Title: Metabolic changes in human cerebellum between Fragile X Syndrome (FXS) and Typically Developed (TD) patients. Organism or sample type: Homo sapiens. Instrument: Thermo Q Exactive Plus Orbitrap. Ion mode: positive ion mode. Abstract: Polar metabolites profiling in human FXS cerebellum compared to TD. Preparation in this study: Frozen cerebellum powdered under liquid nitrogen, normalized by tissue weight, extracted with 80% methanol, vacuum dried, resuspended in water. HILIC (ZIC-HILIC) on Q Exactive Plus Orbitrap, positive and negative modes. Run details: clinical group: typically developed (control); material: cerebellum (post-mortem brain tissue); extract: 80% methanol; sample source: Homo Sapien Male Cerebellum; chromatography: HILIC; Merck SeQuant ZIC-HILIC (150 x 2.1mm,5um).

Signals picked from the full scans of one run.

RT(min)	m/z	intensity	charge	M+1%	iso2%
4.74	113.108	3.7e6	-	-	-
4.74	114.070	7.3e5	1	15	13
4.76	122.081	5.3e6	-	-	-
4.76	218.139	5.3e5	1	12	-
4.76	104.107	3.9e5	-	-	-
4.78	115.063	1.1e6	-	-	-
4.78	103.055	6.6e5	-	-	-
4.78	325.154	6.2e5	1	11	-
4.78	90.092	4.5e5	-	-	-
4.86	166.086	3.6e7	1	10	-
4.86	120.081	1.6e7	1	9	-
4.86	74.097	6.2e6	-	-	-
4.86	103.055	1.0e6	1	7	-
4.86	104.071	6.3e5	1	6	-
4.86	298.115	4.4e5	1	17	-
4.86	118.065	4.3e5	1	8	-
4.86	149.060	3.0e5	-	-	-
4.86	241.155	2.7e5	-	-	-
4.86	144.081	2.7e5	-	-	-
4.88	250.051	1.2e6	1	8	9
4.88	234.077	9.9e5	1	10	6
4.88	333.169	5.5e5	1	15	-
4.91	171.149	2.8e6	-	-	-
4.91	115.123	8.4e5	-	-	-
4.91	86.061	2.7e5	-	-	-
4.91	87.092	2.6e5	-	-	-
4.93	229.155	5.0e5	1	17	-
4.95	118.086	5.2e5	-	-	-
4.95	95.061	4.8e5	-	-	-
4.95	416.212	4.1e5	1	21	-
4.98	138.043	7.4e5	-	-	-
5.00	144.982	8.9e5	-	-	-
5.00	146.980	4.4e5	-	-	-
5.03	88.076	4.8e6	-	-	-
5.03	139.123	4.1e5	-	-	-
5.03	141.066	3.5e5	-	-	-
5.05	137.038	6.0e5	-	-	-
5.05	83.061	3.7e5	-	-	-
5.10	113.108	4.1e6	-	-	-
5.10	178.072	5.2e5	1	9	-
5.12	137.046	2.5e8	1	0	-
5.12	182.104	1.4e7	1	8	-
5.12	138.049	1.4e7	1	2	-
5.12	159.028	7.4e6	1	6	-
5.12	175.002	4.8e6	-	-	-
5.12	138.043	3.5e6	1	6	-
5.12	295.066	3.1e6	1	9	-
5.12	273.084	1.0e6	1	8	-
5.12	132.102	5.4e5	-	-	-
5.12	110.035	4.0e5	-	-	-
5.12	169.097	3.8e5	1	15	-
5.12	114.092	3.2e5	-	-	-
5.15	183.101	2.5e5	-	-	-
5.17	74.097	7.0e6	-	-	-
5.17	86.097	5.9e5	-	-	-
5.17	137.062	3.1e5	-	-	-
5.17	88.022	3.0e5	-	-	-
5.19	92.037	4.6e5	1	8	-
5.19	177.000	4.0e5	-	-	-
5.19	137.064	3.5e5	-	-	-
5.19	311.040	2.7e5	-	-	-
5.22	118.086	5.2e5	-	-	-
5.22	176.005	2.8e5	-	-	-
5.24	86.097	3.9e6	-	-	-
5.29	268.140	1.5e6	1	11	-
5.29	372.186	7.2e5	1	15	-
5.31	72.081	6.4e5	-	-	-
5.31	90.092	5.4e5	-	-	-
5.34	171.149	2.7e6	-	-	-
5.34	262.165	7.2e5	1	13	-
5.34	100.112	5.8e5	-	-	-
5.34	270.075	4.0e5	-	-	-
5.34	83.061	3.7e5	-	-	-
5.36	132.102	4.4e7	1	6	-
5.36	86.097	1.1e7	1	6	-
5.36	122.081	8.1e6	-	-	-
5.36	171.113	1.7e6	-	-	-
5.39	133.105	3.1e6	1	2	-
5.39	104.071	7.9e5	-	-	-
5.39	228.098	7.2e5	1	12	-
5.39	333.169	6.3e5	1	13	5
5.41	144.102	7.4e5	1	7	-
5.44	74.097	7.2e6	-	-	-
5.44	83.061	3.9e5	-	-	-
5.53	162.076	3.7e5	-	-	-
5.56	88.076	4.7e6	-	-	-
5.56	171.149	2.9e6	-	-	-
5.56	186.113	1.6e6	1	9	-
5.56	198.087	5.3e5	1	9	-
5.56	114.092	3.0e5	-	-	-
5.58	204.123	1.8e7	1	10	1
5.58	219.098	3.1e6	1	9	-
5.58	129.102	4.3e5	-	-	-
5.58	241.079	3.6e5	1	9	-
5.58	264.155	3.1e5	1	12	-
5.58	112.051	3.1e5	-	-	-
5.61	74.097	6.7e6	-	-	-
5.61	130.050	6.5e5	1	5	5
5.61	83.061	3.3e5	-	-	-
5.63	133.106	1.5e6	-	-	-
5.63	390.162	4.1e5	-	-	-
5.63	314.146	3.6e5	1	13	-
5.65	86.097	8.9e6	1	6	-
5.65	269.088	2.2e6	1	11	-
5.65	90.092	5.0e5	-	-	-
5.68	119.090	2.2e6	1	8	-
5.68	307.044	2.1e6	1	11	7
5.68	291.070	1.3e6	1	12	-
5.68	275.124	5.5e5	1	13	-
5.70	104.053	8.8e5	-	-	-
5.70	100.112	6.0e5	-	-	-
5.70	118.083	3.2e5	-	-	-
5.73	175.071	5.4e5	-	-	-
5.75	118.087	5.0e7	1	0	-
5.75	119.090	2.8e6	1	2	-
5.75	95.061	4.3e5	-	-	-
5.77	328.160	4.5e5	1	21	-
5.77	247.092	3.0e5	1	12	-
5.77	102.055	2.6e5	-	-	-
5.80	150.058	2.1e7	1	0	4
5.80	74.097	7.6e6	-	-	-
5.80	133.032	5.9e6	1	5	4
5.80	104.053	1.5e6	1	6	5
5.80	151.062	1.2e6	1	8	5
5.82	205.097	5.7e6	1	12	-
5.82	188.071	4.4e6	1	13	-
5.82	104.071	7.9e5	-	-	-
5.82	92.037	4.6e5	-	-	-
5.85	248.149	1.2e6	1	12	-
5.87	130.159	2.2e6	-	-	-
5.87	95.061	3.8e5	-	-	-
5.90	74.097	6.8e6	-	-	-
5.90	88.076	4.4e6	-	-	-
5.92	189.087	6.9e5	1	8	-
5.97	156.991	1.1e6	-	-	-
5.97	201.087	3.1e5	1	14	-
5.99	212.104	4.3e5	1	7	-
6.04	129.102	4.6e5	-	-	-
6.04	75.100	4.0e5	-	-	-
6.07	156.991	1.1e6	-	-	-
6.07	112.051	4.3e5	1	5	-
6.07	139.050	2.8e5	-	-	-
6.07	138.055	2.7e5	-	-	-
6.09	222.097	4.2e5	1	10	-
6.09	244.093	3.5e5	1	11	-
6.09	267.155	3.1e5	1	14	-
6.12	171.149	2.7e6	-	-	-
6.12	282.120	1.7e6	1	12	-
6.12	275.124	8.2e5	1	12	-
6.12	204.087	7.8e5	1	7	-
6.12	186.076	2.7e5	-	-	-
6.14	132.102	8.8e5	-	-	-
6.14	257.113	3.8e5	1	13	-
6.16	74.097	7.8e6	-	-	-
6.16	152.057	4.5e5	-	-	-
6.19	156.991	1.2e6	-	-	-
6.21	104.071	8.4e5	-	-	-
6.26	95.061	3.5e5	-	-	-
6.29	152.057	1.8e6	1	5	-
6.31	129.102	4.7e5	-	-	-
6.31	194.048	2.6e5	-	-	-
6.34	88.076	4.2e6	-	-	-
6.34	104.071	1.2e6	-	-	-
6.34	187.108	1.2e6	1	9	-
6.36	72.081	2.7e6	-	-	-
6.36	373.160	1.6e6	1	16	3
6.36	203.139	1.0e6	1	9	-
6.36	345.129	5.0e5	1	16	-
6.38	100.112	6.4e5	-	-	-
6.38	152.071	4.5e5	1	8	-
6.38	95.061	3.4e5	-	-	-
6.38	194.118	3.1e5	-	-	-
6.41	74.097	7.4e6	-	-	-
6.43	72.081	6.1e6	1	5	-
6.43	119.090	1.2e6	1	3	-
6.43	244.079	4.9e5	1	12	-
6.46	234.077	1.5e6	1	8	-
6.46	90.092	7.0e5	-	-	-
6.46	130.086	2.6e5	-	-	-
6.48	118.086	2.3e7	1	0	-
6.48	72.081	6.1e6	1	5	-
6.48	171.113	1.3e6	-	-	-
6.48	170.092	4.6e5	1	8	-
6.51	122.081	8.1e6	1	5	1
6.51	100.112	6.6e5	-	-	-
6.53	217.118	3.9e5	1	11	-
6.53	114.111	2.9e5	-	-	-
6.55	90.092	8.1e5	1	5	-
6.58	116.071	1.6e7	1	6	-
6.60	284.099	8.9e5	1	10	-
6.60	322.055	3.8e5	1	16	-
6.63	88.076	4.5e6	-	-	-
6.63	100.112	6.2e5	-	-	-
6.63	306.081	2.8e5	-	-	-
6.70	74.097	7.9e6	-	-	-
6.70	70.066	5.1e6	1	9	-
6.70	171.149	2.9e6	-	-	-
6.70	116.067	1.6e6	1	3	-
6.75	116.071	2.0e8	1	0	-
6.75	117.074	1.2e7	1	7	-
6.75	92.037	4.2e5	-	-	-
6.77	157.097	5.6e5	1	12	-
6.77	327.158	5.5e5	1	14	-
6.77	163.054	4.6e5	1	8	-
6.80	147.044	3.7e5	-	-	-
6.80	116.078	3.3e5	-	-	-
6.82	250.051	2.2e6	1	7	9
6.82	189.123	6.4e5	1	8	-
6.82	198.089	5.4e5	-	-	-
6.82	116.058	3.7e5	-	-	-
6.84	182.081	1.2e7	1	10	-
6.84	74.097	7.3e6	-	-	-
6.84	165.055	2.3e6	1	11	-
6.84	136.076	2.0e6	1	10	-
6.84	123.044	6.7e5	-	-	-
6.84	95.061	3.7e5	-	-	-
6.84	119.049	3.6e5	-	-	-
6.84	139.123	3.1e5	-	-	-
6.89	129.102	5.1e5	-	-	-
6.89	72.081	5.0e5	-	-	-
6.94	92.037	3.8e5	-	-	-
6.96	162.112	1.3e6	-	-	-
6.99	74.097	7.5e6	-	-	-
6.99	122.081	7.2e6	-	-	-
7.01	276.144	9.1e5	1	12	-
7.01	104.071	7.0e5	-	-	-
7.01	100.113	5.7e5	-	-	-
7.01	137.046	3.9e5	-	-	-
7.06	162.112	2.4e7	-	-	-
7.06	229.155	6.2e5	1	11	-
7.13	171.149	3.0e6	-	-	-
7.13	90.092	5.6e5	-	-	-
7.16	88.076	4.6e6	-	-	-
7.16	113.108	3.6e6	-	-	-
7.16	171.113	1.3e6	-	-	-
7.16	129.102	4.4e5	1	9	-
7.16	102.092	2.8e5	-	-	-
7.18	162.112	1.0e8	1	8	1
7.18	104.071	7.3e5	-	-	-
7.18	163.110	3.5e5	-	-	-
7.21	146.118	2.3e6	1	7	-
7.21	156.991	1.5e6	1	6	-
7.21	100.112	6.0e5	-	-	-
7.21	72.081	4.0e5	-	-	-
7.21	115.964	2.6e5	-	-	-
7.23	160.133	1.3e6	1	6	14
7.26	173.092	1.6e6	1	8	-
7.26	385.129	3.1e5	1	17	-
7.30	72.081	3.9e5	-	-	-
7.30	166.053	2.6e5	-	-	-
7.33	104.071	1.6e6	1	5	-
7.35	74.097	7.2e6	-	-	-
7.35	158.986	5.8e5	1	5	-
7.38	156.991	1.4e6	-	-	-
7.43	74.097	7.2e6	-	-	-
7.45	247.058	8.6e5	1	7	-
7.55	88.076	4.1e6	-	-	-
7.57	262.129	7.2e5	1	14	-
7.57	90.092	5.2e5	-	-	-
7.62	205.068	1.3e6	1	7	-
7.65	171.113	9.4e5	-	-	-
7.72	247.140	1.6e6	1	11	-
7.72	100.113	5.6e5	-	-	-
7.74	115.964	2.5e5	-	-	-
7.77	156.991	1.4e6	-	-	-
7.77	130.159	8.6e5	-	-	-
7.77	191.103	4.1e5	-	-	-
7.79	263.074	3.2e5	-	-	-
7.79	274.092	2.7e5	1	12	-
7.79	260.172	2.5e5	-	-	-
7.82	171.149	3.0e6	-	-	-
7.82	250.051	1.8e6	1	8	-
7.82	234.077	9.7e5	1	10	6
7.82	176.092	6.3e5	-	-	-
7.82	100.113	6.1e5	-	-	-
7.82	333.169	4.8e5	-	-	-
7.82	310.113	4.3e5	1	16	-
7.82	164.029	3.0e5	-	-	-
7.82	149.023	2.7e5	-	-	-
7.84	120.066	8.6e6	1	4	-
7.84	102.055	1.4e6	1	5	-
7.84	171.113	9.3e5	-	-	-
7.84	214.012	5.4e5	-	-	-
7.86	74.097	8.6e6	-	-	-
7.86	90.055	1.9e6	-	-	-
7.86	144.982	2.5e5	-	-	-
7.89	156.077	5.2e6	1	7	-
7.89	114.066	1.8e6	-	-	-
7.89	110.072	9.7e5	-	-	-
7.94	132.071	7.7e6	-	-	-
7.94	253.023	5.1e5	-	-	-
7.94	119.086	3.0e5	-	-	-
7.96	132.087	1.9e6	-	-	-
7.96	132.091	1.9e6	-	-	-
7.96	209.033	2.7e5	-	-	-
8.01	132.077	1.7e9	1	0	-
8.01	90.055	1.9e7	1	4	-
8.01	285.128	6.6e5	-	-	-
8.01	264.143	4.8e5	-	-	-
8.01	87.056	4.0e5	-	-	-
8.03	133.080	7.7e7	1	2	-
8.03	263.146	2.2e7	1	10	-
8.03	170.033	9.0e5	-	-	-
8.03	525.285	8.8e5	-	-	-
8.06	258.110	2.2e7	1	9	-
8.06	133.074	2.0e7	1	5	-
8.06	114.066	8.6e6	1	5	-
8.06	74.097	7.1e6	-	-	-
8.06	132.084	4.8e6	-	-	-
8.06	132.088	2.3e6	-	-	-
8.06	389.179	1.8e6	-	-	-
8.06	154.059	1.3e6	-	-	-
8.06	280.092	8.8e5	-	-	-
8.06	136.048	6.2e5	-	-	-
8.08	132.072	1.1e7	-	-	-
8.08	132.092	3.6e6	-	-	-
8.08	132.061	2.6e6	-	-	-
8.08	132.065	1.7e6	-	-	-
8.08	115.051	5.7e5	-	-	-
8.08	104.107	4.6e5	-	-	-
8.08	72.056	3.6e5	-	-	-
8.10	132.073	9.9e6	-	-	-
8.10	132.063	2.1e6	-	-	-
8.10	296.066	6.3e5	-	-	-
8.13	90.092	7.0e5	-	-	-
8.15	129.066	2.3e7	1	5	-
8.15	83.061	1.6e6	-	-	-
8.18	343.164	1.3e6	-	-	-
8.18	340.153	3.2e5	-	-	-
8.20	185.032	8.5e5	-	-	-
8.20	230.096	4.4e5	-	-	-
8.22	74.097	8.5e6	-	-	-
8.22	169.058	2.1e6	1	4	-
8.22	130.055	4.7e5	-	-	-
8.22	133.060	3.9e5	-	-	-
8.22	244.023	2.8e5	-	-	-
8.25	84.045	8.9e6	-	-	-
8.25	156.077	3.4e6	-	-	-
8.25	114.067	2.4e6	-	-	-
8.25	101.071	1.2e6	1	5	-
8.25	148.073	7.4e5	-	-	-
8.25	130.045	3.9e5	-	-	-
8.27	147.076	9.6e7	1	6	1
8.27	171.076	2.1e6	1	9	-
8.27	102.055	2.8e5	-	-	-
8.27	358.164	2.6e5	-	-	-
8.30	130.050	6.3e7	1	6	-
8.30	126.022	1.3e7	1	2	5
8.30	146.093	1.2e6	1	17	-
8.30	118.086	4.7e5	1	9	-
8.30	95.061	3.5e5	-	-	-
8.30	251.037	3.3e5	-	-	-
8.32	84.045	9.5e6	-	-	-
8.32	147.072	6.0e5	-	-	-
8.32	167.049	4.0e5	-	-	-
8.34	88.076	4.7e6	-	-	-
8.37	74.097	8.1e6	-	-	-
8.37	148.004	3.3e5	-	-	-
8.39	133.061	1.9e6	1	5	-
8.42	261.144	7.1e5	1	14	-
8.44	104.071	5.9e6	1	7	-
8.44	365.105	3.1e5	1	15	-
8.44	155.043	2.7e5	-	-	-
8.44	115.964	2.6e5	-	-	-
8.47	74.097	7.2e6	-	-	-
8.47	87.045	2.5e6	-	-	-
8.47	86.061	2.3e6	-	-	-
8.49	130.159	1.1e6	-	-	-
8.51	190.071	2.4e6	1	7	-
8.51	235.129	5.4e5	1	11	-
8.51	172.060	4.4e5	1	8	-
8.51	88.048	4.3e5	-	-	-
8.54	171.149	2.9e6	-	-	-
8.54	212.053	3.7e5	-	-	-
8.56	128.071	5.3e5	1	8	-
8.59	104.071	6.0e7	1	4	1
8.59	87.045	1.4e7	1	4	-
8.59	74.097	7.9e6	-	-	-
8.59	80.050	3.8e5	-	-	-
8.63	86.061	1.2e7	1	5	-
8.63	74.097	7.7e6	-	-	-
8.63	76.040	4.6e5	-	-	-
8.63	104.074	2.9e5	-	-	-
8.66	106.050	2.3e6	1	6	-
8.66	250.051	2.2e6	1	8	-
8.66	256.093	1.6e6	1	12	-
8.66	234.077	8.2e5	1	9	-
8.66	330.073	6.4e5	1	13	-
8.66	315.158	5.1e5	1	15	-
8.66	192.024	2.7e5	-	-	-
8.68	84.045	8.1e6	-	-	-
8.68	308.091	2.8e6	1	10	5
8.68	214.012	4.0e5	-	-	-
8.71	147.077	2.0e6	-	-	-
8.71	76.040	5.8e5	-	-	-
8.71	346.047	3.9e5	-	-	-
8.73	238.045	1.2e6	1	6	-
8.73	254.019	7.6e5	-	-	-
8.73	384.115	5.8e5	1	12	-
8.73	353.028	2.9e5	-	-	-
